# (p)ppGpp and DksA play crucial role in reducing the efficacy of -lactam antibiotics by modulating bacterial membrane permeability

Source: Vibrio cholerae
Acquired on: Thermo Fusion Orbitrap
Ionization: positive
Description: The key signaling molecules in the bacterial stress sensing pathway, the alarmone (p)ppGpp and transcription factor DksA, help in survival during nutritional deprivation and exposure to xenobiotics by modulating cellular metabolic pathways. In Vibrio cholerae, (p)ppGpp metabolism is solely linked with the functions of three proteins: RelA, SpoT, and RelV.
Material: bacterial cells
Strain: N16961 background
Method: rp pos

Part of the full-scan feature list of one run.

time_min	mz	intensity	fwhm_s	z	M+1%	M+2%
12.07	219.0540	1.1e4	27	-	-	-
12.07	325.1776	1.1e4	34	-	-	-
12.07	197.1148	1.0e4	57	-	-	-
12.07	246.9439	9.2e3	27	-	-	-
12.07	131.0016	8.8e3	46	-	-	-
12.07	325.1354	8.0e3	21	-	-	-
12.07	432.2383	7.5e3	9	-	-	-
12.07	198.0373	6.8e3	16	-	-	-
12.07	144.9921	6.4e3	18	-	-	-
12.07	163.9876	6.3e3	16	-	-	-
12.07	449.3604	5.8e3	21	-	-	-
12.07	149.9529	5.6e3	12	-	-	-
12.10	172.9787	3.7e4	30	-	-	-
12.10	144.9482	2.6e4	39	-	-	-
12.10	162.9588	1.6e4	30	-	-	-
12.10	256.0792	1.4e4	37	-	-	-
12.10	219.0275	1.2e4	28	-	-	-
12.10	102.0093	8.0e3	48	-	-	-
12.10	162.9499	7.8e3	11	-	-	-
12.10	141.0505	6.2e3	20	-	-	-
12.13	299.1983	1.4e4	50	-	-	-
12.13	237.1823	9.8e3	41	-	-	-
12.13	152.9472	9.1e3	30	-	-	-
12.13	224.9663	7.7e3	21	-	-	-
12.13	371.1741	7.6e3	34	-	-	-
12.13	81.0530	6.6e3	78	-	-	-
12.13	306.2428	6.1e3	12	-	-	-
12.13	198.0438	5.5e3	16	-	-	-
12.13	136.9926	5.1e3	16	-	-	-
12.16	148.9758	4.7e4	28	-	-	-
12.16	184.0580	4.6e4	34	-	-	-
12.16	255.1721	2.7e4	35	-	-	-
12.16	313.2140	2.0e4	43	-	-	-
12.16	141.0908	1.1e4	12	-	-	-
12.16	199.0941	1.0e4	50	-	-	-
12.16	457.2716	7.0e3	21	-	-	-
12.16	163.9948	6.1e3	11	-	-	-
12.16	207.1355	5.8e3	46	-	-	-
12.18	284.2277	3.4e4	74	-	-	-
12.18	285.1911	2.2e4	64	-	-	-
12.18	167.1067	1.6e4	43	-	-	-
12.18	181.0020	1.2e4	39	-	-	-
12.18	271.0327	9.8e3	27	-	-	-
12.18	217.1071	9.2e3	100	-	-	-
12.18	137.0295	8.9e3	60	-	-	-
12.18	192.0084	8.3e3	46	-	-	-
12.18	253.2161	7.6e3	27	-	-	-
12.18	175.0359	7.6e3	62	-	-	-
12.18	255.1357	7.1e3	34	-	-	-
12.18	212.0530	6.1e3	34	-	-	-
12.18	117.1023	5.7e3	20	-	-	-
12.18	208.1777	5.4e3	9	-	-	-
12.21	139.0754	2.2e4	53	-	-	-
12.21	113.0190	2.0e4	41	-	-	-
12.21	159.9823	9.7e3	48	-	-	-
12.21	241.2050	9.3e3	51	-	-	-
12.21	121.9887	8.6e3	28	-	-	-
12.21	107.9669	8.1e3	73	-	-	-
12.21	173.0786	6.1e3	74	-	-	-
12.24	103.0068	1.3e4	21	-	-	-
12.24	256.1600	1.2e4	62	-	-	-
12.24	80.9480	1.1e4	73	-	-	-
12.24	179.0226	5.1e3	14	-	-	-
12.24	133.9595	5.1e3	14	-	-	-
12.24	151.0060	5.1e3	9	-	-	-
12.24	197.1173	4.9e3	60	-	-	-
12.24	151.0066	4.5e3	12	-	-	-
12.24	373.1048	4.4e3	14	-	-	-
12.27	213.0006	1.1e4	46	-	-	-
12.27	185.0804	6.4e3	28	-	-	-
12.27	224.9562	4.1e3	14	-	-	-
12.30	240.1651	1.8e4	69	-	-	-
12.30	175.9884	7.7e3	39	-	-	-
12.30	405.1245	5.5e3	12	-	-	-
12.30	577.9665	5.5e3	11	-	-	-
12.30	129.0539	4.6e3	14	-	-	-
12.30	167.0683	4.1e3	35	-	-	-
12.33	205.0119	1.5e4	46	-	-	-
12.33	136.1050	5.6e3	14	-	-	-
12.33	305.2517	4.2e3	9	-	-	-
12.36	227.1643	5.8e3	27	-	-	-
12.36	145.0496	5.6e3	14	-	-	-
12.39	135.0233	3.0e4	48	-	-	-
12.39	139.0546	1.3e4	51	-	-	-
12.39	217.0319	9.7e3	57	-	-	-
12.39	305.1904	7.1e3	35	-	-	-
12.39	129.0543	6.1e3	20	-	-	-
12.39	144.1020	6.0e3	85	-	-	-
12.39	239.0890	5.2e3	25	-	-	-
12.39	521.1362	5.0e3	35	-	-	-
12.39	121.9887	4.4e3	16	-	-	-
12.42	141.0909	1.2e4	12	-	-	-
12.42	183.1012	9.9e3	28	-	-	-
12.42	206.0668	6.7e3	53	-	-	-
12.45	165.0909	8.9e3	32	-	-	-
12.45	93.0128	7.6e3	64	-	-	-
12.45	284.9286	7.3e3	50	-	-	-
12.51	167.1066	1.7e4	28	-	-	-
12.51	151.0065	5.6e3	34	-	-	-
12.54	306.2429	6.0e3	25	-	-	-
12.54	195.0999	4.4e3	20	-	-	-
12.57	136.9896	2.4e4	80	-	-	-
12.57	149.9974	1.7e4	84	-	-	-
12.57	257.2112	5.5e3	20	-	-	-
12.57	133.9590	5.5e3	39	-	-	-
12.57	225.1481	5.4e3	20	-	-	-
12.57	195.1006	5.1e3	39	-	-	-
12.60	165.0907	1.1e4	11	-	-	-
12.60	158.1257	6.0e3	7	-	-	-
12.60	151.0753	5.6e3	48	-	-	-
12.60	115.0388	5.5e3	20	-	-	-
12.66	196.0029	1.2e4	75	-	-	-
12.66	270.2509	5.6e3	59	-	-	-
12.66	137.0598	5.2e3	20	-	-	-
12.66	194.1468	4.8e3	28	-	-	-
12.66	164.1362	4.8e3	14	-	-	-
12.69	107.0284	7.5e3	46	-	-	-
12.69	234.9462	7.2e3	59	-	-	-
12.69	479.1433	7.1e3	60	-	-	-
12.69	229.1419	6.3e3	57	-	-	-
12.69	469.0990	6.2e3	41	-	-	-
12.69	173.9615	5.8e3	11	-	-	-
12.69	95.0605	5.5e3	21	-	-	-
12.69	262.9831	4.8e3	21	-	-	-
12.69	185.0807	4.7e3	30	-	-	-
12.69	112.0758	4.6e3	57	-	-	-
12.69	251.2370	4.5e3	39	-	-	-
12.72	478.1463	8.5e3	100	-	-	-
12.72	272.2302	3.7e3	12	-	-	-
12.75	133.9661	4.8e3	34	-	-	-
12.75	104.0707	4.2e3	28	-	-	-
12.78	225.1482	5.8e3	20	-	-	-
12.78	88.0394	4.6e3	11	-	-	-
12.81	203.0591	4.5e3	14	-	-	-
12.81	153.0535	3.8e3	36	-	-	-
12.84	136.1050	5.0e3	20	-	-	-
12.86	181.1223	8.0e3	55	-	-	-
12.86	237.1847	7.4e3	57	-	-	-
12.86	280.0968	5.2e3	34	-	-	-
12.86	144.1101	4.3e3	14	-	-	-
12.86	175.0965	4.0e3	21	-	-	-
12.89	129.0544	6.8e3	21	-	-	-
12.89	118.0944	4.7e3	30	-	-	-
12.89	231.0111	4.3e3	18	-	-	-
12.89	218.1832	4.1e3	35	-	-	-
12.89	310.3105	3.9e3	18	-	-	-
12.92	165.0910	1.4e4	21	-	-	-
12.92	171.1016	1.1e4	92	-	-	-
12.92	173.0805	6.3e3	59	-	-	-
12.92	189.1638	4.5e3	12	-	-	-
12.92	283.1905	4.5e3	14	-	-	-
12.92	139.1392	3.8e3	23	-	-	-
12.95	126.0550	6.8e3	91	-	-	-
12.95	216.1288	5.2e3	18	-	-	-
12.95	137.0593	4.7e3	9	-	-	-
12.98	173.0288	2.6e4	62	-	-	-
12.98	183.1015	1.3e4	32	-	-	-
12.98	100.0839	4.4e3	23	-	-	-
12.98	239.2370	4.1e3	21	-	-	-
12.98	345.1950	3.8e3	12	-	-	-
13.01	289.2374	5.2e3	41	-	-	-
13.04	241.1799	5.7e3	101	-	-	-
13.04	158.0029	4.3e3	43	-	-	-
13.04	104.0788	3.9e3	16	-	-	-
13.04	191.1794	3.9e3	14	-	-	-
13.07	165.0910	1.8e4	7	-	-	-
13.07	241.2048	6.3e3	22	-	-	-
13.07	130.1308	4.4e3	30	-	-	-
13.07	387.0963	3.8e3	20	-	-	-
13.10	332.2797	5.2e3	16	-	-	-
13.10	469.0991	4.6e3	41	-	-	-
13.13	183.1014	9.6e3	7	-	-	-
13.13	115.0867	5.2e3	62	-	-	-
13.13	138.0546	4.6e3	16	-	-	-
13.16	265.2163	5.6e3	35	-	-	-
13.16	242.2196	4.9e3	62	-	-	-
13.19	165.0909	2.0e4	9	-	-	-
13.19	164.1363	5.8e3	25	-	-	-
13.19	181.0855	4.4e3	14	-	-	-
13.19	81.0449	3.9e3	9	-	-	-
13.22	393.2976	5.1e3	22	-	-	-
13.22	306.2429	5.1e3	25	-	-	-
13.22	235.1904	5.0e3	85	-	-	-
13.22	203.1431	4.9e3	37	-	-	-
13.22	278.1833	4.8e3	32	-	-	-
13.25	151.9746	6.6e3	96	-	-	-
13.25	479.1433	6.1e3	30	-	-	-
13.25	359.2106	5.8e3	14	-	-	-
13.25	272.2302	4.7e3	27	-	-	-
13.28	316.1333	5.9e3	61	-	-	-
13.28	172.9924	5.2e3	20	-	-	-
13.28	112.0839	4.7e3	11	-	-	-
13.31	431.0858	4.8e3	11	-	-	-
13.31	185.0808	4.2e3	14	-	-	-
13.34	203.1278	5.4e3	75	-	-	-
13.34	449.1216	4.9e3	14	-	-	-
13.34	284.9286	4.6e3	29	-	-	-
13.34	206.0668	4.3e3	16	-	-	-
13.34	165.0245	4.1e3	20	-	-	-
13.37	267.2319	6.8e3	82	-	-	-
